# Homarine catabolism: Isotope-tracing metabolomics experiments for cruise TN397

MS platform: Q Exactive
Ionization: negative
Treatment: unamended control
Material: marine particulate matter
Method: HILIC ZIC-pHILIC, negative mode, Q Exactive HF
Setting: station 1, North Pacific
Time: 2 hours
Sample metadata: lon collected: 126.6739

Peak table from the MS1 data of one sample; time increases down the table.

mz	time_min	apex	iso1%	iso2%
93.000	18.36	4.1e4	-	-
83.993	18.37	9.1e4	-	-
217.073	18.37	4.7e4	-	-
215.094	18.37	4.1e4	-	-
182.047	18.39	6.1e4	-	-
241.085	18.39	5.7e4	-	-
149.071	18.39	5.4e4	-	-
178.073	18.39	4.7e4	-	-
96.027	18.39	3.9e4	-	-
111.019	18.41	3.4e5	-	-
67.029	18.41	3.3e5	-	-
96.056	18.41	2.7e5	-	-
84.019	18.41	2.7e5	-	-
113.035	18.41	2.5e5	-	-
135.056	18.41	2.0e5	-	-
117.020	18.41	1.8e5	-	-
98.035	18.41	1.7e5	-	-
160.062	18.41	1.7e5	-	-
72.008	18.41	1.6e5	-	-
84.027	18.41	1.5e5	-	-
135.067	18.41	1.5e5	-	-
178.062	18.41	1.4e5	-	-
132.020	18.41	1.2e5	-	-
129.030	18.41	1.2e5	-	-
204.089	18.41	9.3e4	-	-
85.040	18.41	8.8e4	-	-
155.036	18.41	8.7e4	-	-
146.046	18.41	7.6e4	-	-
85.003	18.41	7.5e4	-	-
115.050	18.41	7.0e4	-	-
188.094	18.41	6.3e4	-	-
176.065	18.41	4.6e4	-	-
136.939	18.41	4.6e4	-	-
164.065	18.42	6.3e4	-	-
115.006	18.42	5.9e4	-	-
164.057	18.42	5.0e4	-	-
143.107	18.44	2.0e5	-	-
168.041	18.44	5.9e4	-	-
117.091	18.44	4.6e4	-	-
226.074	18.45	7.2e4	-	-
203.057	18.45	6.2e4	-	-
205.160	18.45	5.5e4	-	-
219.088	18.45	5.2e4	-	-
149.962	18.45	5.0e4	-	-
222.930	18.45	3.9e4	-	-
126.019	18.47	4.7e4	-	-
123.019	18.48	1.8e5	-	-
61.002	18.48	1.8e5	-	-
139.050	18.48	1.8e5	-	-
220.084	18.48	6.1e4	-	-
226.906	18.48	4.0e4	-	-
172.062	18.50	2.6e5	-	-
108.056	18.50	2.2e5	-	-
152.046	18.50	2.2e5	-	-
166.062	18.50	1.9e5	-	-
115.029	18.50	1.6e5	-	-
156.056	18.50	1.2e5	-	-
158.035	18.50	1.1e5	-	-
200.058	18.50	9.4e4	-	-
213.089	18.50	8.5e4	-	-
176.082	18.50	8.5e4	-	-
230.105	18.50	8.4e4	-	-
131.043	18.50	8.2e4	-	-
190.062	18.50	7.1e4	-	-
108.032	18.50	5.8e4	-	-
227.058	18.51	4.7e4	-	-
185.046	18.54	7.1e4	-	-
237.089	18.54	5.6e4	-	-
151.039	18.54	4.9e4	-	-
167.046	18.54	4.6e4	-	-
119.024	18.56	3.2e5	-	-
161.046	18.56	2.6e5	-	-
146.072	18.56	2.6e5	-	-
110.043	18.56	1.9e5	-	-
138.030	18.56	1.9e5	-	-
100.039	18.56	1.6e5	-	-
174.067	18.56	1.5e5	-	-
185.083	18.56	1.4e5	-	-
142.040	18.56	1.2e5	-	-
205.073	18.56	1.1e5	-	-
191.093	18.56	1.1e5	-	-
117.045	18.56	1.1e5	-	-
214.080	18.56	9.9e4	-	-
176.057	18.56	9.6e4	-	-
61.027	18.56	9.3e4	-	-
199.062	18.56	9.2e4	-	-
172.051	18.56	9.1e4	-	-
84.044	18.56	8.2e4	-	-
168.077	18.56	6.4e4	-	-
102.055	18.56	5.7e4	-	-
239.105	18.56	5.5e4	-	-
99.008	18.56	5.2e4	-	-
126.066	18.56	4.9e4	-	-
182.057	18.57	6.6e4	-	-
93.000	18.59	4.9e4	-	-
215.094	18.60	5.0e4	-	-
88.039	18.60	3.9e4	-	-
198.078	18.62	2.0e5	-	-
120.019	18.62	1.9e5	-	-
135.030	18.62	1.7e5	-	-
